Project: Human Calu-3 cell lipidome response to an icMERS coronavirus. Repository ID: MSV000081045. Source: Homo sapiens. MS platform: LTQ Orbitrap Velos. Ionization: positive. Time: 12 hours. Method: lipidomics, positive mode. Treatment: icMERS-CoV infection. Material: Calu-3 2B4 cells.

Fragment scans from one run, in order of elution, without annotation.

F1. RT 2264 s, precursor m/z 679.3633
184.0407 25
341.9971 22
394.4570 31
594.4369 31
602.3273 22
619.6025 62
621.7356 26
623.3762 36
661.7327 68
662.5722 100

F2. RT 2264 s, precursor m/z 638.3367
337.0235 5
393.0872 8
394.0887 8
525.1796 10
526.1835 39
581.2443 13
582.2457 100

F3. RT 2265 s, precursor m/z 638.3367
581.2650 18
582.3674 100
621.4166 26

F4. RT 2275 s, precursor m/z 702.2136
223.0627 23
297.1016 44
371.0600 92
429.1069 58
445.0089 100
484.3071 22
666.2809 25
667.2128 89
684.4771 43
685.3467 24

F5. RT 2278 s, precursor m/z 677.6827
338.3590 65
339.2998 100
340.3947 41
547.5562 10
592.2339 14
593.3083 14
621.4362 21
659.7047 57
660.6592 22
661.5187 29

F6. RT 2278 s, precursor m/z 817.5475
120.9659 4
163.1118 21
184.0733 4
219.1743 100
313.2731 6
407.2573 5
433.2341 5
505.2314 11

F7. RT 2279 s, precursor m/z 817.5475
219.0895 9
505.2921 13
576.2582 71
632.3011 100
688.3915 21

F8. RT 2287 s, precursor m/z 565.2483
271.1654 8
279.1169 5
335.2171 11
453.2616 5
509.2187 100
547.6168 14

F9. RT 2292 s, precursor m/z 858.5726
659.7744 33
673.6738 62
696.6780 50
715.7910 29
771.6165 100
773.5756 43
796.8071 46
799.5340 34
840.6435 46
849.1429 31

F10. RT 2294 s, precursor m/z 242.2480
102.0919 21
111.1410 15
156.9307 15
182.0677 41
183.0533 21
197.0377 16
200.2417 15
207.1467 21
224.1927 100
225.2137 71

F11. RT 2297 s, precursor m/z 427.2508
128.9629 23
178.9807 30
247.0154 47
260.9718 63
269.1379 78
279.0724 20
287.1735 31
315.1823 33
329.2219 64
409.3277 100

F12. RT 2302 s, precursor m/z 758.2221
149.0451 27
184.0735 100
221.0843 19
225.0431 14
281.0513 45
299.0616 30
341.0176 32
355.0705 16
359.0288 22
415.0366 26

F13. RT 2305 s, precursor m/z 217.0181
109.1478 7
123.1006 9
129.0021 8
132.8966 7
155.0171 68
157.0703 71
159.1078 10
173.1662 66
199.0061 100
200.0675 25

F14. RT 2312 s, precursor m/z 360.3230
128.9534 21
249.0700 7
305.1299 8
327.1123 4
342.3163 15
360.3261 100

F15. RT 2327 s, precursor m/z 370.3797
95.0851 5
97.1008 4
109.1010 5
116.9679 21
195.0361 100
268.9508 9
300.3259 8
310.9980 5
352.3575 81
370.3837 15

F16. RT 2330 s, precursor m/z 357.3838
191.1514 46
213.2416 38
214.1055 39
269.1035 72
298.8143 40
300.2232 52
307.7449 45
340.3620 100
341.2738 39
347.7518 47

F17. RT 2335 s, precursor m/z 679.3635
312.3609 45
473.4999 58
546.3563 43
594.4955 75
605.4191 53
619.7507 64
621.6977 78
623.5503 85
661.6906 100
662.6290 73

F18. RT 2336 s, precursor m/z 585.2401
211.2339 21
340.1140 16
566.9197 6
568.1932 100

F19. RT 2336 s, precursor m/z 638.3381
337.0263 7
393.0863 11
394.0885 11
464.1438 4
469.1062 4
525.1791 12
526.1846 39
581.2421 8
582.2457 100

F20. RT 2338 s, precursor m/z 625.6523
221.0862 5
312.3259 55
313.3293 100
314.3328 55
341.3009 5

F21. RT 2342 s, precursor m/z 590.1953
389.0111 7
529.3762 9
531.5057 14
532.8820 13
545.6964 6
553.7503 8
571.5849 25
572.6431 36
573.4760 100
581.1075 7

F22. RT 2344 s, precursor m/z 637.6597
393.0869 7
525.1808 23
581.2429 100
582.2465 5

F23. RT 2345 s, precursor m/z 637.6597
581.2927 100
582.3049 26

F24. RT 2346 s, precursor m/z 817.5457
433.2685 47
457.2722 22
479.3098 46
481.3281 25
505.3169 100
507.3247 21
632.0120 27
688.4673 47
744.5645 41
799.7478 40

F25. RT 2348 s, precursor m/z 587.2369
211.0820 24
213.2351 5
342.0521 9
504.8247 4
529.6964 5
544.4184 5
569.4883 31
570.2496 100

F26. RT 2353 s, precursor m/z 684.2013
149.0450 24
184.0728 19
221.0848 40
225.0435 31
264.2688 46
265.2725 38
341.0180 100
355.0706 59
359.0292 72
429.0888 40

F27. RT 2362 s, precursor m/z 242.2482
171.2186 13
182.1191 28
183.0340 20
184.1436 14
200.0837 16
201.0757 22
206.1794 22
207.0688 33
224.1123 100
225.1030 67

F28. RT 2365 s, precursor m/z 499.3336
387.2082 14
443.2709 100
499.3332 14

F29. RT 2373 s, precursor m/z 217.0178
130.0545 5
133.0880 6
155.0563 83
156.9500 91
158.0934 14
158.9996 8
161.1285 15
173.1156 75
175.9244 7
199.0589 100

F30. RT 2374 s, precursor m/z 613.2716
355.2253 20
356.1819 63
357.1471 51
358.1402 68
513.4205 19
553.5762 17
555.6243 35
580.4527 23
595.4288 100
596.2458 59

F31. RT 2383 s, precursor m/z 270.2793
138.1027 12
185.0072 10
207.0500 29
210.1853 12
211.2212 11
214.0186 11
215.1706 10
235.2264 30
252.2741 100
253.1738 96

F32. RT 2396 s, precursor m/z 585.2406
299.3220 5
340.0002 6
472.4445 9
500.1152 7
566.5826 7
567.9886 100
568.7822 5

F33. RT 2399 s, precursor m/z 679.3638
433.0379 17
592.8022 21
615.5117 20
619.5952 65
621.4905 47
623.4352 32
634.4799 18
635.3216 17
661.3642 100
662.4656 79

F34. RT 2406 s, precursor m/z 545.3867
239.1236 19
264.2491 15
457.4923 26
460.5355 16
463.4728 19
485.3100 28
487.3934 52
500.5309 34
527.6124 100
528.5884 54

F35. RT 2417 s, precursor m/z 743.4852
120.9660 66
184.0741 17
285.2429 46
311.2583 96
313.2740 100
339.2902 41
405.2009 32
431.2171 73
433.2317 76
459.2491 36

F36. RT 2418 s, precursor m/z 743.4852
285.2105 8
311.2800 7
313.3023 6
333.2855 6
405.3143 34
431.2607 100
433.2652 75
459.2949 55
684.6122 7
725.5389 27

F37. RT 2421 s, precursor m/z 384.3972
95.0858 4
103.0754 8
107.0849 4
131.0860 4
323.3311 100
338.3430 4
366.3728 8

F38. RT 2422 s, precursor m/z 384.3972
107.0274 5
119.0922 4
175.0856 6
223.1616 4
310.3151 7
311.2466 9
323.3058 100
356.3923 6
366.3285 39
367.2231 18

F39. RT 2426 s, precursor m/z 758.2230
149.0451 22
184.0735 100
221.0844 18
225.0433 13
281.0512 34
299.0618 21
341.0180 25
355.0703 16
359.0288 17
415.0369 18

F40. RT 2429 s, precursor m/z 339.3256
95.0854 71
97.1011 42
109.1012 52
111.1169 26
123.1170 33
137.1327 19
249.2582 11
267.2685 43
285.2792 66
339.3224 100

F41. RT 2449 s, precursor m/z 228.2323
88.0753 4
128.0855 5
170.1415 5
186.0183 2
192.1688 2
193.1252 6
199.0081 4
210.1277 14
211.2386 13
228.2362 100

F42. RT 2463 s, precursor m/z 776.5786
183.9372 100
577.6141 5
591.5358 14
758.5830 90

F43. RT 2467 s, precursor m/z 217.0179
90.1010 1
111.0438 6
129.0537 1
155.0703 27
157.0955 2
173.0808 20
175.1121 2
199.0961 2
209.9406 1
217.0180 100

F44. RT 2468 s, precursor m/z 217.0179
94.9633 7
119.0378 7
130.0611 29
155.0291 80
157.0347 39
157.9825 10
161.1255 8
173.1273 100
175.1015 12
199.0937 73

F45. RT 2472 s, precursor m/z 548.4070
376.3898 5
394.4263 33
530.4310 100
531.4308 13

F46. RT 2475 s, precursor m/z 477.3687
337.3358 24
415.3350 20
417.3448 41
419.2651 29
421.2994 16
441.3592 16
460.4885 100
467.0208 22
468.8018 38
469.4668 16

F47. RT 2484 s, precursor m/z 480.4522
339.3380 13
420.2575 14
421.3373 9
422.2826 11
434.4312 55
435.3843 100
444.4813 15
445.4747 8
462.4383 87
463.4787 64

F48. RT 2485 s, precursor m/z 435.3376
126.9745 30
128.0431 26
141.0413 37
171.1192 29
276.1089 30
291.1008 34
309.2143 26
322.8372 41
417.3221 100
418.3677 28

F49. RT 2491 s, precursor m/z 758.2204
149.0449 25
184.0734 100
221.0845 22
225.0428 13
281.0514 41
299.0620 31
341.0180 33
355.0703 18
359.0287 26
415.0370 23

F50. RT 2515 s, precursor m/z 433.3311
85.0530 40
99.0501 19
127.0457 66
141.0591 89
148.9384 8
275.0749 85
289.1189 100
293.1599 31
307.2000 25

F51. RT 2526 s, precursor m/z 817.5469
124.9375 27
176.9925 17
184.0736 47
195.0028 16
224.2345 11
461.2057 100
463.2198 96
479.2139 71
481.2296 73
559.1661 12

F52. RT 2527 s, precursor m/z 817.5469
461.3006 100
462.2714 14
463.3521 84
464.3007 18
505.3973 25
576.3301 25
632.6183 41
645.6639 24
799.6826 32
800.7015 35

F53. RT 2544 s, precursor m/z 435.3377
127.0834 61
128.1279 62
141.1379 81
142.1534 81
276.1992 99
277.1628 94
290.2144 73
291.2341 84
417.4546 100
418.4877 60

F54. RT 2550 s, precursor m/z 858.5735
282.9400 100
284.0459 17
576.5760 63
597.5746 21
598.5801 88
616.7139 15
799.6577 29
800.5798 24
840.5212 28
841.5862 25

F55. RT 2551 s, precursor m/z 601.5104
269.2853 5
270.1959 12
271.3328 7
313.2550 61
314.2893 100
315.2726 59
558.4976 5
583.5748 14
584.4708 5

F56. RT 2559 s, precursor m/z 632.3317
530.3651 21
562.2680 24
563.2750 40
572.5625 75
574.6966 49
576.3568 83
597.5396 22
614.6879 100
615.6202 67
623.7699 26

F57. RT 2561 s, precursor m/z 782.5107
146.9820 4
184.0736 24
219.1747 100
260.1649 47
303.1708 23
346.1761 32
599.5002 4

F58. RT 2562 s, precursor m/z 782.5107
219.1800 6
260.1207 34
303.1333 8
346.2171 37
445.3068 4
564.3932 100
723.6097 22
764.7355 13

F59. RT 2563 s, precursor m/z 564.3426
219.1171 12
260.1016 15
346.1913 100
547.3378 5

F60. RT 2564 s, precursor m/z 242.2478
161.0562 12
168.0654 20
169.0813 17
170.1367 27
182.0675 57
184.0874 32
193.0879 14
224.0785 100
225.0261 71
226.1782 14

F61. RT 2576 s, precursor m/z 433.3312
85.0206 35
99.0193 16
127.0055 59
141.0181 67
148.9367 13
275.0641 100
289.0860 94
293.1208 24
307.1551 25

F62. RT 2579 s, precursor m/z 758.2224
149.0449 25
184.0735 100
221.0847 20
225.0432 12
281.0513 43
299.0619 32
341.0179 27
355.0703 19
359.0286 20
415.0373 27

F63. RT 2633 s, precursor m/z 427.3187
128.9903 20
185.1375 16
217.1415 16
269.1217 100
297.2921 9
315.2340 36
343.3484 8
367.3164 13
409.3756 48
410.3716 8

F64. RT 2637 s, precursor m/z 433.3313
85.0198 24
99.0433 14
127.0228 44
141.0210 59
148.9118 31
275.0466 100
289.0703 95
293.1806 15
307.2375 14
433.3325 7

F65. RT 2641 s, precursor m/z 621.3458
224.9851 16
229.0315 9
239.0111 18
271.1496 10
335.2609 12
337.1510 15
415.1790 93
416.1533 17
509.2243 23
565.2637 100

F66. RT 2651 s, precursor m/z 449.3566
85.1145 24
141.0092 53
142.1079 46
289.0827 26
290.1269 35
291.1540 39
308.1128 75
309.1619 96
431.3991 84
449.3514 100

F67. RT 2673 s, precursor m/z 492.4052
447.3860 19
448.3596 100
475.4394 13

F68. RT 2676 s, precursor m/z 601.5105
203.0126 5
269.2291 5
271.2006 4
313.3067 54
314.2907 100
315.2903 65

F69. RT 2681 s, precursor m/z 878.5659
286.9975 100
536.5839 29
618.6801 30
777.7057 12
791.6411 35
793.6370 64
819.6238 19
824.8703 15
859.7239 14
860.6844 65

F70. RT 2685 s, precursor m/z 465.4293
375.4081 33
393.3922 100
411.3946 25
447.4777 7

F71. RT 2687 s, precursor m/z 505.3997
136.1590 11
151.1868 10
323.0323 10
429.9647 9
445.3575 9
446.4671 16
449.4335 14
469.4996 9
487.4658 100
488.3964 26

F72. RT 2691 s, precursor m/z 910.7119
283.0300 19
398.2976 17
524.4821 25
648.4537 100
650.6680 65
809.5632 16
826.6439 29
849.5421 20
852.7808 19
892.8961 32

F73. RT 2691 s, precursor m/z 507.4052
169.1678 61
224.0869 61
225.0090 77
243.0191 65
309.1757 48
361.7522 61
367.7082 50
374.9880 60
401.0059 54
489.4690 100

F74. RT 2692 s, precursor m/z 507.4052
272.2633 5
433.4380 10
443.4944 6
448.2117 8
471.5013 11
477.5121 7
488.4999 5
489.5378 100
490.3702 13
498.7829 13

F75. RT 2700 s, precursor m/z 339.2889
95.0886 16
109.0980 16
121.0515 18
135.1087 22
247.1810 39
265.2115 92
303.3170 15
304.3803 14
321.3184 100
322.2451 16

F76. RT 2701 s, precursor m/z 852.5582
183.9537 100
406.3834 74
550.4938 14
653.6982 12
765.5496 40
767.6543 20
793.6168 35
794.5986 38
834.6725 40
835.4056 12

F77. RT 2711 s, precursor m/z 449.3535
85.0700 40
99.0492 27
141.0088 100
142.0596 80
143.0699 20
289.0351 31
290.1675 81
291.1691 79
308.1885 57
309.2003 68

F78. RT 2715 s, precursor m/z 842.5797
145.1474 5
184.0733 39
198.9744 9
250.2546 13
262.2533 100
265.8257 5
280.2631 13
544.5478 5
721.9976 6
754.7405 6

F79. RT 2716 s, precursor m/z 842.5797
262.1822 90
500.5848 100
518.5732 80
622.6719 9
662.5459 21
680.6147 63
741.5434 10
782.7183 12
824.7072 51
833.1559 10

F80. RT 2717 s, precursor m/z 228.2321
102.1018 16
111.1123 13
128.0733 25
155.0966 13
168.1094 21
169.1899 12
186.0346 29
192.1296 16
210.1341 100
211.2558 87

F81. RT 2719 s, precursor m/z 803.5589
203.0410 6
204.0850 4
219.1022 100
220.1002 76
221.0782 19
730.4080 12
785.8356 19
786.5682 40

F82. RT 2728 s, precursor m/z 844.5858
262.2999 23
264.2876 22
520.6517 32
623.8465 18
659.7115 100
672.7347 40
743.7058 18
785.6762 56
788.6492 30
826.7051 24

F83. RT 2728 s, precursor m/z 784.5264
120.9661 9
163.1121 11
184.0735 93
203.1430 29
204.1465 9
219.1746 100
220.1779 48
260.1644 16
261.1675 11
332.1595 8

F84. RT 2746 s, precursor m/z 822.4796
459.4409 50
460.3940 40
483.4068 54
484.3134 80
604.4423 100
623.6750 84
702.6583 31
763.5370 92
766.5963 49
804.6661 76

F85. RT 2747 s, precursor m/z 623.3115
267.1785 61
322.0097 39
563.5242 6
567.3337 12
604.4294 9
605.5931 31
606.3021 100

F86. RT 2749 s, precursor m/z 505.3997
363.4428 56
445.6668 87
447.4615 58
457.4604 40
460.4883 63
470.4522 33
478.4660 59
484.9167 61
488.4385 100
497.5168 43

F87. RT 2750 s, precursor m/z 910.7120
472.3121 23
474.2040 66
647.5088 23
648.6708 66
649.7541 72
650.6346 100
651.7656 30
692.4280 74
850.6766 32
892.6455 41

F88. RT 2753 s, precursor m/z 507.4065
102.1372 33
111.0800 40
180.7897 42
207.8419 38
354.1198 35
371.7244 36
378.3551 32
384.8791 34
472.0038 39
489.4708 100

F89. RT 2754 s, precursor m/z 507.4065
409.4089 9
447.4576 15
448.4857 12
450.0995 8
466.3705 6
471.5335 9
476.1131 5
489.5272 100
490.5271 26

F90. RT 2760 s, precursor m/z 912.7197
286.9362 50
369.3432 15
652.5998 100
725.4156 7
793.6606 39
825.6440 12
850.8295 10
853.6747 9
894.9468 27
895.7363 11

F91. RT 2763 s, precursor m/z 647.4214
479.2352 6
535.2980 55
591.3607 100
647.4232 87

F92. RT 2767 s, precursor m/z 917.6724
469.3914 52
470.3947 100
471.3864 59

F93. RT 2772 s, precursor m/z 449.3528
85.0375 30
99.0193 24
141.0336 84
142.0531 66
143.0342 16
289.0393 45
290.1443 100
291.1156 97
308.1404 25
309.1661 21

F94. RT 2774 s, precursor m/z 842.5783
262.2215 39
500.3617 62
518.5840 57
657.6780 29
723.5490 17
741.5359 35
766.9113 18
768.5026 100
783.4376 16
824.5879 72

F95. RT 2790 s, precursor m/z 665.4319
146.9819 18
423.1711 13
439.2041 13
441.1800 11
479.2352 51
497.2443 41
535.2972 56
541.4791 27
591.3597 70
647.4222 100

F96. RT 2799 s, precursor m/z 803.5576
184.0474 11
203.1733 12
219.1095 100
220.1175 71
221.1453 19
717.6274 8
729.6443 6
730.4990 9
785.6591 22
786.6216 52

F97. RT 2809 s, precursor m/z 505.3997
190.0911 14
313.3558 19
337.0658 21
436.4763 28
447.3058 23
460.5007 25
487.5942 100
488.5357 53
489.4565 18
497.0481 20

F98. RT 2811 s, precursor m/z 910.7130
283.0673 45
628.6542 13
648.7451 13
649.7673 23
650.6313 100
651.5886 37
823.7073 18
826.8447 13
892.8465 20
893.5746 19

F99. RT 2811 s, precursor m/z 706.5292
184.0736 100
185.0772 25
186.0779 11

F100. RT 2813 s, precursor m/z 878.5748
339.2286 39
469.4424 20
577.4189 18
791.4527 24
793.7301 100
794.5475 23
819.6376 25
820.6895 43
860.7296 42
861.7901 35

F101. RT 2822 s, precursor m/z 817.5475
203.1267 5
219.1106 79
526.3297 13
576.2847 15
632.3694 14
688.4227 38
743.0298 5
744.4148 100
799.8950 4

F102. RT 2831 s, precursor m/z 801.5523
146.9820 24
184.0736 51
219.1745 100
596.4781 9
617.4511 8
618.4567 57
742.4462 9

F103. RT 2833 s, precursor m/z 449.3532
100.9714 5
123.1174 11
135.0752 5
146.9785 5
149.0235 100
150.0270 82
151.0285 32
248.8179 6
317.3631 5
407.4275 8

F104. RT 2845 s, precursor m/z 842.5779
184.0391 16
463.3659 15
657.8193 35
659.5691 22
701.7587 11
727.6027 26
741.6667 78
768.6328 100
787.7144 12
824.6917 68

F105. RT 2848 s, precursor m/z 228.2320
88.0519 20
102.1000 10
154.0636 16
169.2182 11
170.1177 10
175.1997 14
186.1057 12
193.2392 18
210.1736 76
211.1106 100

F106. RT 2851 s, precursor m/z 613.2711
239.1282 38
327.2511 35
339.9323 21
594.8869 6
596.1505 100

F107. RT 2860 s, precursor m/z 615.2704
239.2270 34
240.2760 8
241.2091 10
327.3309 32
328.3128 50
329.3722 9
342.0450 16
596.7199 6
597.6854 26
598.3376 100

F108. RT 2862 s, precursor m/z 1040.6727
235.0746 4
518.5833 11
536.5027 50
554.6725 11
698.8914 5
860.8093 20
878.6279 15
1022.6915 100

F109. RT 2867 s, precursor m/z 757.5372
155.0106 42
184.0737 71
185.0772 18
186.0794 13
265.2522 17
281.0513 21
299.0621 16
339.2896 100
355.0724 11
415.0351 16

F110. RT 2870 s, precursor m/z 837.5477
183.9992 16
481.2463 10
498.5394 11
499.2830 54
577.5394 12
626.6252 8
651.5683 9
652.5743 100
763.5704 24
819.5688 57

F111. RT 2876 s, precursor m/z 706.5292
184.0736 100
185.0772 24
186.0779 11
706.5334 5

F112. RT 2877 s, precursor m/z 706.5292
184.0036 100
185.0244 23
186.0053 11

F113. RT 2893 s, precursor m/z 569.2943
401.1071 19
457.1694 100
513.2321 16

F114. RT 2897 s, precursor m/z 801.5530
203.0351 8
219.1103 100
602.5474 5
728.4362 6
783.7930 11
784.5986 20

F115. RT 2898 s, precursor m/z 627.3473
313.3122 21
339.2393 100
340.3933 7
341.3097 20
342.3247 10
345.3409 8
371.3357 26
608.6635 7
609.6190 15
610.5449 9

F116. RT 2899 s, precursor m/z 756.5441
183.9784 100
184.9482 28
185.9586 11
680.5745 17
697.5928 7
698.5554 12

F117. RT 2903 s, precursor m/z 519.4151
123.0809 5
262.2454 12
263.2412 9
311.2603 7
447.5379 11
461.5150 5
483.5797 9
501.5153 100
502.5557 10
511.2065 9

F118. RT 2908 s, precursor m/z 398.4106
199.0829 9
286.3386 6
299.1944 100
310.3709 6
325.3003 9
338.2578 13
353.3471 6
354.3996 12
370.4164 20
380.3862 98
